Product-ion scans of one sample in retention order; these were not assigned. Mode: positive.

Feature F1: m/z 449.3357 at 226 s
No.	mass/charge	Relative intensity
1	59.0627	28
2	389.0440	1
3	449.3411	100

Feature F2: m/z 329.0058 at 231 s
No.	mass/charge	Relative intensity
1	98.9846	100
2	174.9902	38
3	176.9901	34
4	250.9919	11
5	251.0028	26
6	253.0020	51
7	312.1563	21

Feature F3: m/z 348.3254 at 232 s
No.	mass/charge	Relative intensity
1	98.9840	29
2	113.0679	5
3	174.9935	3
4	176.9871	22
5	252.9979	30
6	255.0008	11
7	262.9765	4
8	287.9000	4
9	331.0037	100
10	348.3293	55

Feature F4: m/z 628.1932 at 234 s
No.	mass/charge	Relative intensity
1	73.0484	3
2	207.0330	11
3	223.0635	29
4	241.0752	4
5	266.9980	33
6	281.0491	22
7	297.0859	7
8	341.0186	20
9	355.0705	91
10	371.1003	95
11	389.1158	5
12	429.0857	14
13	429.1042	4
14	445.1185	40
15	593.1479	3
16	593.1619	5
17	611.1804	8
18	628.1967	100

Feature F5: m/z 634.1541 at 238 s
No.	mass/charge	Relative intensity
1	449.8849	5
2	451.8089	2
3	451.8425	3
4	469.8586	4
5	469.9045	9
6	485.8727	5
7	511.9264	2
8	511.9503	4
9	571.9280	1
10	573.9804	3
11	589.9440	4
12	634.1513	100

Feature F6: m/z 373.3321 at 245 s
No.	mass/charge	Relative intensity
1	59.0646	10
2	131.0610	7
3	254.0618	10
4	269.0052	7
5	311.2938	100
6	312.9574	11
7	356.1152	62
8	356.1843	6
9	356.1986	38
10	356.2141	11

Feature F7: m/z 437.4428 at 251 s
No.	mass/charge	Relative intensity
1	88.1134	14
2	149.0237	45
3	150.0253	13
4	167.0369	6
5	256.9660	36
6	279.1551	6
7	280.1681	8
8	338.3403	9
9	391.2763	6
10	391.2941	4
11	392.2886	100

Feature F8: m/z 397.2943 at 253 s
No.	mass/charge	Relative intensity
1	88.1068	5
2	155.0263	5
3	155.0377	3
4	173.0385	10
5	216.9479	18
6	230.9844	8
7	232.9470	4
8	232.9610	2
9	232.9761	6
10	234.8596	4
11	256.9674	4
12	258.9373	4
13	274.9871	2
14	276.8979	20
15	276.9461	4
16	285.1566	4
17	285.1768	7
18	336.9481	5
19	337.0077	5
20	338.9707	2
21	352.9758	2
22	397.2886	100

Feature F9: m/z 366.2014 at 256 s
No.	mass/charge	Relative intensity
1	88.1126	27
2	100.1095	3
3	201.0390	5
4	223.1086	8
5	245.9267	10
6	279.0942	100
7	280.8981	5
8	281.0081	7
9	282.1698	5
10	287.9294	5
11	305.9045	7
12	305.9531	4
13	324.1892	6
14	331.9575	6
15	348.9678	9
16	366.1987	52

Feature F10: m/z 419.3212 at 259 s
No.	mass/charge	Relative intensity
1	85.1025	11
2	88.1163	8
3	89.1181	8
4	127.1504	5
5	149.0219	37
6	192.9401	11
7	238.9099	6
8	298.9282	28
9	358.9519	31
10	358.9834	8
11	419.3154	100

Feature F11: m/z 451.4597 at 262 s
No.	mass/charge	Relative intensity
1	59.0623	64
2	60.0633	8
3	60.0772	11
4	60.0860	5
5	88.1117	36
6	102.1238	9
7	254.1807	11
8	264.1379	8
9	347.0292	3
10	389.2511	7
11	391.2658	67
12	451.4594	100

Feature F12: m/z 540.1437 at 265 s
No.	mass/charge	Relative intensity
1	207.0311	32
2	208.0261	13
3	209.0316	36
4	223.0630	60
5	224.0676	32
6	225.0587	64
7	281.0487	45
8	281.0656	11
9	282.0402	19
10	283.0468	94
11	299.0747	43
12	301.0576	16
13	417.8507	32
14	435.9138	19
15	459.8193	19
16	461.8842	14
17	477.8509	15
18	477.9218	15
19	479.8614	15
20	505.0940	20
21	523.1101	100
22	523.1345	15

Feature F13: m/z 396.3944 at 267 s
No.	mass/charge	Relative intensity
1	59.0625	83
2	88.1145	3
3	229.9699	3
4	295.1940	4
5	396.3960	100

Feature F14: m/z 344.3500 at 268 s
No.	mass/charge	Relative intensity
1	98.9854	18
2	152.0621	3
3	153.0690	4
4	174.9919	14
5	215.0283	6
6	228.0946	3
7	233.0349	5
8	250.9990	13
9	251.0451	4
10	327.0118	34
11	327.0775	100
12	327.2011	15
13	344.3491	82

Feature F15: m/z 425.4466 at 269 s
No.	mass/charge	Relative intensity
1	88.0715	5
2	88.1130	100
3	89.0573	4
4	155.0134	5
5	239.1476	5
6	240.1579	8
7	304.9778	8
8	327.2926	12
9	338.2171	10
10	407.2571	5

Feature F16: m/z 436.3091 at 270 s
No.	mass/charge	Relative intensity
1	88.1135	2
2	149.0247	22
3	167.0352	4
4	169.9062	2
5	213.9344	3
6	261.1438	7
7	271.9847	5
8	279.1655	5
9	376.0326	2
10	376.2866	55
11	391.2814	41
12	436.3142	100

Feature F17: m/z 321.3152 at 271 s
No.	mass/charge	Relative intensity
1	98.9755	8
2	149.0214	3
3	149.0322	3
4	156.9691	6
5	200.9768	12
6	238.1524	12
7	261.0095	7
8	262.9731	4
9	279.2070	7
10	303.3056	7
11	321.3162	100

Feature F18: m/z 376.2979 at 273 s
No.	mass/charge	Relative intensity
1	88.1148	9
2	169.9076	5
3	187.0300	4
4	213.9511	5
5	255.9589	4
6	255.9775	4
7	256.9642	43
8	256.9754	9
9	316.0099	33
10	341.3098	8
11	359.3102	3
12	376.2984	100

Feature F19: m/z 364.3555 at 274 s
No.	mass/charge	Relative intensity
1	100.1127	5
2	242.0234	6
3	243.9893	3
4	244.0036	6
5	364.3549	100

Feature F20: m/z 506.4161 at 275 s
No.	mass/charge	Relative intensity
1	88.1114	13
2	102.1269	4
3	506.4156	100

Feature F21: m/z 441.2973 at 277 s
No.	mass/charge	Relative intensity
1	172.9383	38
2	214.8682	100
3	274.9733	48
4	381.0100	19

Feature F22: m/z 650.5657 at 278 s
No.	mass/charge	Relative intensity
1	88.1136	71
2	563.4101	100
3	563.4738	20
4	570.4489	10

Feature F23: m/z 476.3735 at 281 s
No.	mass/charge	Relative intensity
1	86.1016	16
2	88.1111	11
3	212.0978	8
4	355.9819	33
5	356.0271	33
6	415.9806	36
7	441.3153	25
8	459.2731	100

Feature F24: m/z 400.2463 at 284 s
No.	mass/charge	Relative intensity
1	88.1130	33
2	89.0616	4
3	165.0886	13
4	271.1532	67
5	338.9714	5
6	339.9655	13
7	355.1960	5
8	383.2788	100
9	400.2472	40

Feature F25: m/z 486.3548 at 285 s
No.	mass/charge	Relative intensity
1	88.1064	3
2	88.1166	20
3	366.0950	7
4	486.3541	100

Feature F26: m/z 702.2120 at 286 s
No.	mass/charge	Relative intensity
1	207.0305	5
2	223.0641	10
3	248.9708	2
4	267.0010	12
5	281.0512	18
6	297.0833	6
7	315.0901	2
8	324.9862	2
9	341.0169	23
10	355.0725	47
11	371.1023	40
12	415.0193	2
13	429.0901	38
14	445.1213	29
15	519.1323	4
16	667.1837	12
17	685.1962	4
18	702.2131	100

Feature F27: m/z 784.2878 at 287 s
No.	mass/charge	Relative intensity
1	100.1156	18
2	135.0612	6
3	460.9445	20
4	611.0229	8
5	677.0819	12
6	689.1094	3
7	784.2880	100

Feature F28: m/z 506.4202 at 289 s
No.	mass/charge	Relative intensity
1	88.1125	44
2	116.1399	2
3	506.4219	100

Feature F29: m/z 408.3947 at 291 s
No.	mass/charge	Relative intensity
1	71.0868	3
2	113.1334	4
3	149.0230	100
4	167.0342	15
5	261.1498	3
6	279.1591	12
7	391.2849	69

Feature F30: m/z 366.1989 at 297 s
No.	mass/charge	Relative intensity
1	88.1139	21
2	201.0459	9
3	279.0945	100
4	366.1986	30

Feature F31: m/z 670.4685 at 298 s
No.	mass/charge	Relative intensity
1	105.0792	12
2	119.0839	3
3	625.4052	12
4	625.4344	7
5	653.4399	9
6	670.4628	100

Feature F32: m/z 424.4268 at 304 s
No.	mass/charge	Relative intensity
1	84.0851	8
2	88.1125	29
3	89.0583	26
4	127.0868	5
5	133.0868	36
6	134.0403	5
7	149.0213	15
8	157.9796	8
9	177.1126	10
10	183.0966	8
11	195.1264	15
12	239.1463	100
13	259.9788	5
14	262.9838	10
15	295.1046	10
16	325.2883	9
17	339.1568	6
18	344.2234	11
19	380.2680	21
20	407.3318	70
21	407.3615	9
22	424.4284	36

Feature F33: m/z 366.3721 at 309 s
No.	mass/charge	Relative intensity
1	88.1130	32
2	201.0426	13
3	279.0940	100
4	284.2957	12
5	349.2751	3
6	366.3729	43

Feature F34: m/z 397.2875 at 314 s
No.	mass/charge	Relative intensity
1	59.0635	3
2	173.0406	8
3	216.9456	9
4	232.9023	6
5	234.9077	12
6	256.9668	9
7	336.9558	16
8	352.3697	11
9	397.2925	100

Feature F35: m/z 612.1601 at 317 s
No.	mass/charge	Relative intensity
1	207.0319	14
2	223.0632	18
3	265.0194	4
4	267.0021	4
5	281.0517	100
6	297.0820	61
7	299.0623	7
8	355.0712	71
9	371.0932	4
10	373.0820	6
11	595.1389	27
12	612.1657	94

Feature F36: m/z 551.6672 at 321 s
No.	mass/charge	Relative intensity
1	59.0623	10
2	469.3343	4
3	551.6708	100

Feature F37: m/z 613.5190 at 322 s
No.	mass/charge	Relative intensity
1	95.0878	1
2	133.0960	1
3	203.1800	1
4	207.0302	2
5	208.0303	1
6	223.0579	2
7	224.0657	1
8	271.2613	1
9	281.0499	10
10	282.0468	4
11	282.0598	5
12	297.0822	2
13	298.0788	2
14	298.0913	1
15	300.0627	1
16	327.2893	14
17	355.0683	8
18	356.0723	8
19	458.0097	1
20	488.0694	2
21	596.1409	3
22	613.5189	100

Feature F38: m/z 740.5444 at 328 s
No.	mass/charge	Relative intensity
1	88.1128	62
2	177.1167	5
3	350.1942	6
4	350.3420	19
5	413.2791	7
6	414.2797	11
7	556.4980	8
8	557.5092	100
9	681.4878	68
10	681.5222	30
11	723.3474	9

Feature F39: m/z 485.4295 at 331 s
No.	mass/charge	Relative intensity
1	59.0633	20
2	425.0687	16
3	425.3306	8
4	485.4298	100

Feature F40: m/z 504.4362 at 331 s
No.	mass/charge	Relative intensity
1	88.1118	4
2	504.4423	100

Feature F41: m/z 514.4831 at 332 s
No.	mass/charge	Relative intensity
1	88.1147	100
2	329.2073	6
3	413.2736	37
4	413.2946	46
5	497.3825	14

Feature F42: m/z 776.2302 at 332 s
No.	mass/charge	Relative intensity
1	147.0654	1
2	149.0457	2
3	221.0793	1
4	223.0618	4
5	267.0005	6
6	281.0508	13
7	297.0827	5
8	341.0177	14
9	355.0710	29
10	371.1002	32
11	389.1185	3
12	415.0418	2
13	429.0909	17
14	445.1220	16
15	503.1080	13
16	519.1357	4
17	519.1660	1
18	725.1703	4
19	741.1948	15
20	776.2329	100

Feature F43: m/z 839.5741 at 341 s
No.	mass/charge	Relative intensity
1	449.3593	5
2	579.5341	100
3	822.5432	13
4	839.5716	23

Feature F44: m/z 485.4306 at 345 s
No.	mass/charge	Relative intensity
1	59.0605	15
2	59.0683	5
3	172.9809	12
4	320.9264	8
5	321.0199	3
6	381.0873	3
7	485.4299	100

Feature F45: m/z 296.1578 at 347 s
No.	mass/charge	Relative intensity
1	87.0427	26
2	103.0383	14
3	147.0635	6
4	149.0191	36
5	149.0341	11
6	154.0939	11
7	158.9008	17
8	166.0081	100
9	176.0183	36
10	184.0178	68
11	251.1491	36
12	279.1409	61
13	279.1609	38
14	279.1819	19

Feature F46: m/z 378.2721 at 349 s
No.	mass/charge	Relative intensity
1	98.9750	16
2	100.1102	13
3	112.9847	6
4	201.0461	9
5	213.9487	4
6	214.9516	10
7	215.9550	6
8	256.9641	68
9	256.9916	6
10	257.9688	100
11	271.9464	6
12	279.0945	55
13	295.1771	15
14	295.2261	5
15	299.8934	9
16	317.9789	5
17	318.0205	35
18	318.1803	5
19	336.1738	10
20	361.0878	10
21	378.2689	34

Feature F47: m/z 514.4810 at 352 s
No.	mass/charge	Relative intensity
1	88.1123	71
2	413.2678	57
3	514.4869	100

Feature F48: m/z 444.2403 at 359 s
No.	mass/charge	Relative intensity
1	102.1284	3
2	133.0892	8
3	185.1176	26
4	279.9421	10
5	315.1854	46
6	315.2599	8
7	320.9806	24
8	322.0156	11
9	383.9317	12
10	427.3044	100
11	427.3781	78
12	444.2403	16

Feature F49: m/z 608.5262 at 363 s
No.	mass/charge	Relative intensity
1	88.1128	29
2	217.1048	2
3	559.4361	5
4	591.3508	4
5	608.5222	100

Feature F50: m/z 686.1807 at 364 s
No.	mass/charge	Relative intensity
1	207.0316	7
2	223.0661	9
3	225.0450	4
4	266.9896	5
5	267.0017	11
6	281.0509	28
7	297.0777	8
8	341.0181	12
9	355.0700	99
10	371.1008	90
11	373.0823	6
12	429.0868	12
13	686.1824	100

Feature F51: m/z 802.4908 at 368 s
No.	mass/charge	Relative intensity
1	223.9710	7
2	389.1749	2
3	445.2027	14
4	532.2393	24
5	715.4607	40
6	715.4982	2
7	799.9285	2
8	802.4939	100

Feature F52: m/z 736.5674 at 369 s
No.	mass/charge	Relative intensity
1	149.0202	4
2	534.5221	26
3	736.5692	100

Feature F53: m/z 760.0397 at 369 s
No.	mass/charge	Relative intensity
1	579.5361	49
2	579.5632	11
3	716.5325	3
4	760.0398	100

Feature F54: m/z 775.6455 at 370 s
No.	mass/charge	Relative intensity
1	184.0733	21
2	717.5901	100
3	775.6435	18

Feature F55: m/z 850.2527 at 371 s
No.	mass/charge	Relative intensity
1	147.0632	1
2	207.0341	2
3	221.0885	2
4	223.0635	3
5	266.9988	4
6	281.0508	9
7	297.0802	3
8	341.0180	11
9	355.0710	39
10	371.1015	26
11	389.1068	2
12	429.0883	14
13	445.1190	16
14	503.1090	6
15	519.1478	1
16	577.1196	2
17	790.4872	2
18	815.2101	12
19	850.2508	100

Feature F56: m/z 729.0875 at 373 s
No.	mass/charge	Relative intensity
1	184.0736	53
2	294.2896	3
3	516.5152	12
4	556.5116	21
5	557.5099	19
6	680.5015	44
7	681.5010	43
8	682.5134	3
9	717.5937	100
10	718.5930	92
11	719.5912	5
12	729.0766	66

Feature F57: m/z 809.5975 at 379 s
No.	mass/charge	Relative intensity
1	59.0632	4
2	452.2332	1
3	579.5388	2
4	721.4625	1
5	722.4802	20
6	724.5950	1
7	739.5566	1
8	764.5402	1
9	779.5250	1
10	809.6026	100

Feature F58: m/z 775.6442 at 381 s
No.	mass/charge	Relative intensity
1	184.0733	19
2	715.4537	14
3	717.5911	100
4	775.6407	17

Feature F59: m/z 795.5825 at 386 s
No.	mass/charge	Relative intensity
1	579.5343	100
2	700.2731	5
3	778.5616	20
4	795.5851	16

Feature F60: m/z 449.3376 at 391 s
No.	mass/charge	Relative intensity
1	59.0627	35
2	337.1727	2
3	347.2166	2
4	389.0179	1
5	449.3391	100

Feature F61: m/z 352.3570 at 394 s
No.	mass/charge	Relative intensity
1	88.1088	2
2	205.0441	13
3	279.0917	21
4	335.1658	8
5	352.3536	100

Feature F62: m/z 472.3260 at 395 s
No.	mass/charge	Relative intensity
1	271.1508	3
2	315.1752	11
3	315.1962	4
4	427.3023	12
5	472.3255	100

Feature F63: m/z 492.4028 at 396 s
No.	mass/charge	Relative intensity
1	60.0842	4
2	88.1108	3
3	101.1067	3
4	102.1278	100
5	307.1112	3
6	363.1731	19
7	419.2316	10
8	475.2984	12
9	492.4067	87

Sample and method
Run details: material: lipid standards; run type: standard; method: QTOF positive mode
Dataset: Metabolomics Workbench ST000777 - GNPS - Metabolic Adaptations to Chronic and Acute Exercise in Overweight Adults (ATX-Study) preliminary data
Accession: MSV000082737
